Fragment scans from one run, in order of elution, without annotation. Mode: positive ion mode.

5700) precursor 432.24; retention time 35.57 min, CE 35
{"data": [[127.19, 1.2], [263.08, 2.2], [265.19, 1.5], [266.95, 4.1], [281.17, 8.2], [343.21, 2.1], [344.16, 1.7], [369.30, 4.3], [387.08, 100.0], [413.97, 1.3], [415.28, 1.3]]}

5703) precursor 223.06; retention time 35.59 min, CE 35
{"data": [[207.11, 100.0], [209.09, 9.4]]}

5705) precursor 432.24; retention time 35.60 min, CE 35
{"data": [[127.01, 1.1], [263.05, 2.4], [265.10, 1.2], [267.12, 3.8], [281.12, 7.3], [342.29, 1.7], [343.38, 1.7], [344.14, 2.8], [369.15, 6.5], [387.04, 100.0], [415.28, 1.4]]}

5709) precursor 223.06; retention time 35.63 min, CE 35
{"data": [[207.10, 100.0], [209.08, 8.8]]}

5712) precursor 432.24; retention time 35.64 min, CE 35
{"data": [[263.04, 2.2], [265.15, 1.2], [267.06, 3.4], [281.18, 6.7], [343.02, 2.5], [344.19, 5.4], [369.22, 8.2], [387.10, 100.0], [414.21, 2.8], [415.21, 2.9]]}

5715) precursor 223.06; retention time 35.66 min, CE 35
{"data": [[207.05, 100.0], [209.12, 8.7]]}

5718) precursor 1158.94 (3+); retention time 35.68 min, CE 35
{"data": [[986.89, 8.4], [1036.53, 11.3], [1037.51, 7.3], [1093.87, 8.2], [1129.82, 9.8], [1146.37, 9.0], [1179.96, 7.7], [1236.79, 18.5], [1237.67, 7.4], [1293.40, 6.1], [1294.26, 9.8], [1460.48, 8.6], [1461.41, 12.9], [1495.45, 7.4], [1496.32, 16.0], [1504.12, 9.7], [1505.02, 100.0], [1505.91, 29.8]]}

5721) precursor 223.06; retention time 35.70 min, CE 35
{"data": [[207.15, 100.0], [209.09, 8.0]]}

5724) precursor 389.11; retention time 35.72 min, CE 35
{"data": [[133.02, 3.2], [149.14, 11.3], [166.39, 1.5], [167.04, 5.3], [169.23, 1.4], [170.46, 1.2], [223.15, 5.1], [281.14, 2.9], [293.30, 1.1], [296.95, 100.0], [325.24, 2.9], [343.04, 1.9], [352.98, 1.6], [371.03, 17.5]]}

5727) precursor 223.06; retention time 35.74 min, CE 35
{"data": [[207.10, 100.0], [209.02, 7.9]]}

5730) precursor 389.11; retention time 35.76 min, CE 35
{"data": [[133.03, 2.7], [149.11, 9.4], [166.87, 7.0], [223.14, 6.0], [281.17, 3.4], [296.91, 100.0], [325.01, 2.2], [326.27, 1.3], [330.31, 1.0], [342.94, 1.4], [348.02, 1.3], [353.01, 1.5], [371.08, 19.9], [379.90, 1.3]]}

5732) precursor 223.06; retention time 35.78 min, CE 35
{"data": [[182.98, 3.7], [207.07, 100.0], [208.07, 20.6], [209.07, 8.9], [210.09, 1.7]]}

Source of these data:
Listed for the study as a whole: Physcomitrium patens, blank sample
Mass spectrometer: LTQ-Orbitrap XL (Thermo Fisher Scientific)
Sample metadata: organism: Physcomitrium patens; strain: Gransden; treatment: 15N treatment; tissue: gametophore
Title: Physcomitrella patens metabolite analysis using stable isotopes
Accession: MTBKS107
